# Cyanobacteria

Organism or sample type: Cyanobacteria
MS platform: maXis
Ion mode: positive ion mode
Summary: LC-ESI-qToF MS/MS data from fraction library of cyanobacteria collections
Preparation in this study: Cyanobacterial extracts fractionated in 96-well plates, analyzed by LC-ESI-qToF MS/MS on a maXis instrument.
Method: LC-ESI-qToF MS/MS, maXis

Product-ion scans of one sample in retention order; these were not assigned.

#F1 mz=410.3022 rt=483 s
410.3036 100
407.2837 7
317.2068 6
175.0951 6
404.8173 6
389.8026 6
174.1037 5
283.1688 5
365.1588 5
341.2131 5

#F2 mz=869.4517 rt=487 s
869.4479 100
323.1445 39
641.3092 27
551.2829 21
451.2357 19
651.3273 18
352.1746 17
341.1579 16
541.2629 15
452.2310 14

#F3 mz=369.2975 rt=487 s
369.2980 100
327.2298 42
328.2328 7
345.2429 7
367.2076 6
147.0633 5
351.2558 4
204.8490 4
341.2605 4
217.1019 4

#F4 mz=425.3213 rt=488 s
425.3209 100
157.0468 25
145.0491 13
191.0546 11
133.9270 11
225.1296 10
302.2616 9
288.2110 9
289.2153 9
335.2611 9

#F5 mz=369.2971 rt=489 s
369.2968 100
327.2275 16
367.3206 6
289.2596 6
328.2289 5
105.9718 5
302.0370 4
261.1293 4
180.1507 4
293.2711 4

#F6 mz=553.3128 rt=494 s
553.3113 100
551.3524 23
551.2637 7
225.0861 5
482.2393 5
231.0633 5
441.1988 5
356.1896 5
418.2901 5
189.0848 4

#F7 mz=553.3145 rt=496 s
553.3125 100
551.2690 12
551.3569 7
231.0603 4
172.0484 4
441.1843 3
549.3866 3
215.0864 3
534.1370 3
303.1207 3

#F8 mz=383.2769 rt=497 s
383.2768 100
381.2976 12
381.2090 10
179.1770 5
145.0479 5
182.0953 5
128.1454 5
363.2863 5
288.2586 4
330.3270 4

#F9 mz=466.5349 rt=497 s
466.5343 100
361.2669 16
178.0864 8
199.0974 8
242.2871 8
464.3236 8
133.1062 8
105.0682 8
129.9859 8
335.6844 7

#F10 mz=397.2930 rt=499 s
397.2934 100
395.3126 11
377.4150 6
336.0273 5
144.0668 5
217.2107 5
311.1603 5
124.1155 5
205.0857 5
195.1452 5

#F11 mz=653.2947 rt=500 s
339.2877 100
653.2947 16
340.2878 14
650.3663 5

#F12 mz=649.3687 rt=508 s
336.2778 100
336.7802 28
494.4268 17
187.1319 9
649.3736 8
178.1296 8
337.2810 8
494.9308 7
647.4624 7
339.2891 6
